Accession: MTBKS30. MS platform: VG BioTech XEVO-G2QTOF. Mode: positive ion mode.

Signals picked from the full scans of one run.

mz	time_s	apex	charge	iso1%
203.181	358	2.6e2	-	-
1082.439	358	2.3e2	-	-
729.178	358	1.1e2	-	-
565.195	360	2.4e2	-	-
139.112	360	1.6e2	-	-
90.504	360	1.5e2	-	-
303.575	361	1.2e2	-	-
572.236	361	3.1e2	-	-
303.565	361	2.6e2	-	-
610.159	361	2.2e2	-	-
570.238	362	2.7e2	1	25
550.205	362	2.5e2	-	-
573.244	362	2.2e2	-	-
186.956	362	1.5e2	-	-
324.080	362	1.2e2	-	-
151.111	364	2.0e2	-	-
163.039	364	2.0e2	-	-
1262.889	364	1.3e2	-	-
567.169	364	1.2e2	-	-
449.108	364	1.1e2	-	-
1082.747	364	1.4e2	-	-
133.100	365	2.0e2	-	-
449.116	365	1.3e2	-	-
573.266	365	1.1e2	-	-
184.982	365	2.7e2	-	-
171.138	365	1.4e2	-	-
128.950	365	2.8e2	-	-
153.129	365	2.0e2	-	-
441.296	365	1.8e2	-	-
147.931	365	1.5e2	-	-
223.989	365	1.3e2	-	-
184.986	366	2.8e2	-	-
169.126	366	1.6e2	-	-
102.032	366	1.4e2	-	-
1263.376	366	1.3e2	-	-
389.183	366	1.2e2	-	-
112.521	366	1.3e2	-	-
1082.460	366	1.6e2	-	-
565.140	366	1.4e2	-	-
111.519	366	2.2e2	-	-
1082.303	366	1.9e2	-	-
1082.603	366	1.9e2	-	-
1082.902	366	1.6e2	-	-
1083.176	366	1.6e2	-	-
565.222	366	1.4e2	-	-
225.147	366	1.3e2	-	-
139.988	366	1.6e2	-	-
153.123	366	1.2e2	-	-
1082.341	367	1.8e2	-	-
90.503	367	1.7e2	-	-
102.035	367	1.5e2	-	-
223.169	367	1.4e2	-	-
158.004	367	1.5e2	-	-
1262.870	367	1.5e2	-	-
581.210	367	3.3e2	-	-
158.000	367	1.7e2	-	-
609.190	367	1.5e2	-	-
547.215	367	1.4e2	-	-
153.134	367	1.3e2	-	-
113.015	367	1.1e2	-	-
188.958	367	1.2e2	-	-
610.169	367	2.0e2	-	-
182.984	367	1.6e2	-	-
1083.309	367	1.1e2	-	-
130.052	368	1.3e2	-	-
169.978	368	2.2e2	-	-
186.955	368	2.0e2	-	-
112.517	368	1.4e2	-	-
171.142	368	1.3e2	-	-
483.193	368	1.7e2	-	-
1263.047	368	1.4e2	-	-
171.148	368	1.4e2	-	-
149.931	368	1.3e2	-	-
154.992	368	1.2e2	-	-
213.149	368	1.9e2	-	-
142.122	368	1.8e2	-	-
497.230	368	1.8e2	-	-
185.154	368	1.1e2	-	-
171.993	368	1.3e2	-	-
153.127	369	1.4e2	-	-
1082.333	369	1.3e2	-	-
157.120	369	1.1e2	-	-
153.124	369	1.4e2	-	-
509.169	369	1.8e2	-	-
130.969	369	1.4e2	-	-
169.122	369	1.9e2	-	-
498.219	369	1.9e2	-	-
537.206	369	1.9e2	-	-
130.962	369	1.7e2	-	-
99.080	369	1.1e2	-	-
516.235	370	1.8e2	-	-
139.108	370	1.4e2	-	-
148.061	370	1.3e2	-	-
1083.029	370	1.2e2	-	-
634.309	370	1.1e2	-	-
593.210	370	1.7e2	-	-
1262.889	370	1.6e2	-	-
149.934	370	1.5e2	-	-
130.965	370	2.5e2	-	-
1082.608	370	2.4e2	-	-
1083.177	370	1.8e2	-	-
223.989	370	1.4e2	-	-
102.033	370	1.3e2	-	-
497.234	371	2.3e2	-	-
497.209	371	2.8e2	-	-
133.100	371	1.3e2	-	-
186.957	371	3.0e2	-	-
169.124	371	2.0e2	-	-
89.509	371	1.1e2	-	-
483.199	371	1.6e2	-	-
169.972	371	2.1e2	-	-
560.271	371	1.8e2	-	-
188.959	371	1.3e2	-	-
171.992	372	1.6e2	-	-
148.058	372	1.4e2	-	-
559.218	372	1.3e2	-	-
1082.323	372	1.2e2	-	-
512.203	372	2.9e2	-	-
111.521	372	2.0e2	-	-
139.987	372	1.8e2	-	-
441.295	372	1.6e2	-	-
574.275	372	1.1e2	-	-
113.018	372	1.5e2	-	-
609.150	372	1.3e2	-	-
156.989	372	1.1e2	-	-
512.190	372	2.7e2	-	-
493.189	372	2.2e2	-	-
130.049	372	1.3e2	-	-
185.154	372	1.2e2	-	-
947.393	372	1.1e2	-	-
567.177	373	2.2e2	1	54
1082.905	373	1.9e2	-	-
190.954	373	1.7e2	-	-
130.965	373	3.0e2	-	-
567.156	373	2.4e2	-	-
541.198	373	2.4e2	-	-
186.950	373	1.4e2	-	-
546.236	373	2.8e2	-	-
639.177	373	2.1e2	-	-
158.004	373	1.5e2	-	-
251.140	373	1.2e2	-	-
295.229	375	2.6e2	-	-
223.985	375	1.3e2	-	-
94.045	375	1.1e2	-	-
133.102	375	1.1e2	-	-
184.989	375	2.1e2	-	-
1082.597	375	1.5e2	-	-
147.932	375	1.3e2	-	-
142.119	375	1.2e2	-	-
1082.316	375	1.1e2	-	-
169.122	375	1.6e2	-	-
113.015	375	1.6e2	-	-
169.981	375	2.3e2	-	-
142.125	375	1.7e2	-	-
675.237	376	2.9e2	-	-
449.110	376	1.5e2	-	-
139.987	376	1.8e2	-	-
171.996	376	1.1e2	-	-
600.312	376	2.5e2	-	-
1263.033	376	1.2e2	-	-
675.222	377	1.2e2	-	-
182.957	377	1.1e2	-	-
163.039	377	2.4e2	-	-
148.057	377	1.2e2	-	-
601.302	377	1.6e2	-	-
224.168	377	1.1e2	-	-
130.967	378	3.1e2	-	-
1083.184	378	2.8e2	-	-
90.505	378	2.5e2	-	-
130.048	378	1.6e2	-	-
724.388	378	1.3e2	-	-
709.386	378	2.2e2	-	-
565.213	378	1.8e2	-	-
184.981	378	1.5e2	-	-
163.040	379	1.6e2	-	-
601.290	379	1.2e2	-	-
570.236	379	2.2e2	-	-
293.212	379	1.3e2	-	-
1070.388	380	1.6e2	-	-
710.371	380	1.4e2	-	-
141.985	380	1.1e2	-	-
303.564	380	1.9e2	-	-
185.152	380	1.3e2	-	-
110.018	380	2.5e2	-	-
121.100	381	2.9e2	-	-
530.295	381	1.6e2	-	-
570.230	381	2.6e2	-	-
1071.417	381	1.5e2	-	-
708.357	381	1.4e2	-	-
102.033	381	1.1e2	-	-
295.228	382	2.0e2	-	-
130.048	382	1.7e2	-	-
199.985	382	1.2e2	-	-
1263.210	382	1.1e2	-	-
293.211	383	2.7e2	-	-
171.994	383	1.3e2	-	-
89.505	383	1.2e2	-	-
516.263	384	2.4e2	-	-
111.520	384	2.0e2	-	-
481.226	384	1.4e2	-	-
501.262	384	1.2e2	-	-
459.306	384	1.2e2	-	-
186.980	384	1.1e2	-	-
544.287	385	2.0e2	-	-
522.194	385	1.7e2	-	-
90.505	385	1.5e2	-	-
91.505	385	1.1e2	-	-
566.226	385	3.5e2	-	-
529.304	385	2.4e2	-	-
185.155	385	1.9e2	-	-
545.296	385	1.4e2	-	-
89.504	386	1.2e2	-	-
544.298	386	1.4e2	-	-
148.057	386	1.1e2	-	-
188.958	386	1.6e2	-	-
102.033	386	1.6e2	-	-
171.146	386	1.2e2	-	-
516.233	386	1.2e2	-	-
112.518	386	1.2e2	-	-
163.043	387	2.0e2	-	-
197.154	387	1.3e2	-	-
515.229	387	1.3e2	-	-
674.216	387	1.2e2	-	-
153.134	388	1.5e2	-	-
186.959	388	1.3e2	-	-
555.242	388	1.2e2	-	-
128.951	388	2.3e2	-	-
111.519	388	2.1e2	-	-
449.096	388	1.1e2	-	-
171.136	388	1.8e2	-	-
449.105	388	1.4e2	-	-
710.403	388	1.8e2	-	-
443.314	389	3.4e2	-	-
425.304	389	3.2e2	-	-
517.231	389	2.3e2	-	-
90.507	389	1.8e2	-	-
131.532	389	1.1e2	-	-
691.357	390	2.3e2	-	-
541.201	390	1.6e2	-	-
246.149	390	1.9e2	-	-
444.316	390	1.3e2	-	-
559.210	390	1.2e2	-	-
182.986	390	1.1e2	-	-
184.985	391	2.7e2	-	-
407.298	391	2.2e2	-	-
142.122	391	1.9e2	-	-
559.218	391	1.8e2	-	-
147.929	391	1.6e2	-	-
536.257	391	1.5e2	-	-
113.017	391	1.5e2	-	-
158.955	391	2.6e2	-	-
130.052	391	1.2e2	-	-
186.981	391	2.0e2	-	-
90.504	391	1.8e2	-	-
186.957	391	1.6e2	-	-
139.987	391	1.6e2	-	-
135.117	391	1.1e2	-	-
535.248	391	2.7e2	-	-
470.293	391	1.6e2	-	-
425.312	391	1.2e2	-	-
153.127	392	3.5e2	-	-
112.518	392	1.6e2	-	-
565.215	392	1.6e2	-	-
491.216	392	1.1e2	-	-
171.139	392	2.2e2	-	-
295.217	392	1.3e2	-	-
183.136	392	1.2e2	-	-
130.966	392	2.3e2	-	-
184.989	393	1.6e2	-	-
158.000	393	1.6e2	-	-
148.062	395	1.1e2	-	-
186.953	395	2.1e2	-	-
190.960	395	1.6e2	-	-
102.032	395	2.2e2	-	-
513.221	396	1.8e2	-	-
304.579	397	2.8e2	-	-
546.152	397	2.1e2	1	47
304.570	397	1.3e2	-	-
1021.375	397	3.3e2	-	-
316.102	397	2.7e2	-	-
544.233	397	2.2e2	-	-
556.240	397	1.6e2	-	-
287.594	397	1.2e2	-	-
334.087	398	3.5e2	-	-
324.105	398	2.0e2	-	-
431.183	398	1.4e2	-	-
148.057	398	1.3e2	-	-
475.173	399	2.4e2	-	-
536.240	400	3.2e2	-	-
303.578	400	2.4e2	-	-
128.950	400	1.7e2	-	-
163.036	400	1.4e2	-	-
325.087	401	2.4e2	-	-
113.017	401	1.4e2	-	-
225.145	401	1.2e2	-	-
171.149	401	1.9e2	-	-
154.990	403	1.1e2	-	-
90.506	403	2.2e2	-	-
182.960	403	1.2e2	-	-
171.139	403	1.1e2	-	-
169.977	403	2.4e2	-	-
130.051	403	1.5e2	-	-
141.982	403	1.1e2	-	-
547.196	403	1.1e2	-	-
496.212	403	1.7e2	-	-
153.125	403	1.7e2	-	-
199.987	403	1.3e2	-	-
558.252	404	1.6e2	-	-
131.533	404	1.3e2	-	-
90.507	404	2.4e2	-	-
251.136	404	1.1e2	-	-
495.210	404	3.6e2	-	-
579.174	404	1.8e2	-	-
91.502	404	1.5e2	-	-
493.186	404	3.3e2	-	-
558.259	404	2.0e2	-	-
112.518	404	1.7e2	-	-
185.151	404	1.6e2	-	-
139.988	405	2.2e2	-	-
186.958	405	1.5e2	-	-
128.953	405	1.4e2	-	-
184.985	405	3.5e2	-	-
606.241	405	1.4e2	-	-
111.518	405	1.2e2	-	-
223.166	405	1.1e2	-	-
528.206	405	2.5e2	-	-
449.103	405	1.9e2	-	-
148.061	405	1.7e2	-	-
156.989	405	1.6e2	-	-
190.959	405	1.2e2	-	-
90.504	405	1.9e2	-	-
541.223	406	1.5e2	-	-
293.212	406	1.4e2	-	-
529.195	406	1.3e2	-	-
186.984	406	1.2e2	-	-
163.035	406	1.7e2	-	-
547.188	406	1.6e2	-	-
149.930	406	1.4e2	-	-
169.123	406	1.3e2	-	-
110.019	406	3.4e2	-	-
199.169	406	1.8e2	-	-
195.995	406	1.7e2	-	-
481.219	407	2.5e2	-	-
509.158	407	1.4e2	-	-
516.263	407	1.4e2	-	-
182.963	407	1.2e2	-	-
171.149	407	1.1e2	-	-
295.223	407	1.6e2	-	-
186.957	407	1.5e2	-	-
541.216	407	1.5e2	-	-
153.127	407	2.6e2	-	-
537.187	407	2.5e2	-	-
111.522	408	3.1e2	-	-
482.221	408	1.7e2	-	-
541.232	408	1.2e2	-	-
183.140	408	1.3e2	-	-
493.178	408	1.2e2	-	-
169.975	408	2.3e2	-	-
130.965	408	2.2e2	-	-
186.979	408	2.0e2	-	-
111.519	408	2.0e2	-	-
520.218	408	1.2e2	-	-
130.053	408	1.4e2	-	-
171.142	409	2.4e2	-	-
131.532	409	1.3e2	-	-
90.505	409	2.4e2	-	-
527.201	409	1.9e2	-	-
153.124	409	1.7e2	-	-
510.184	409	2.8e2	1	32
148.061	409	1.5e2	-	-
130.972	409	1.2e2	-	-
521.202	410	2.1e2	-	-
293.213	410	1.5e2	-	-
481.232	410	1.5e2	-	-
586.234	410	3.6e2	1	45
393.239	410	3.3e2	-	-
223.985	410	1.5e2	-	-
607.160	410	1.5e2	-	-
109.099	410	1.2e2	-	-
501.191	410	2.2e2	-	-
607.177	410	1.7e2	-	-
403.224	410	1.6e2	-	-
128.946	410	1.3e2	-	-
603.163	411	1.7e2	-	-
223.989	411	1.3e2	-	-
156.989	411	1.2e2	-	-
607.149	411	2.1e2	-	-
586.247	411	1.9e2	-	-
211.168	411	1.5e2	-	-
211.172	413	1.8e2	-	-
158.004	413	1.3e2	-	-
169.978	413	2.6e2	-	-
153.125	413	1.5e2	-	-
394.243	413	1.1e2	-	-
671.360	414	2.2e2	-	-
171.151	414	1.3e2	-	-
91.502	414	1.0e2	-	-
423.287	414	2.2e2	-	-
102.034	414	1.9e2	-	-
90.508	414	1.8e2	-	-
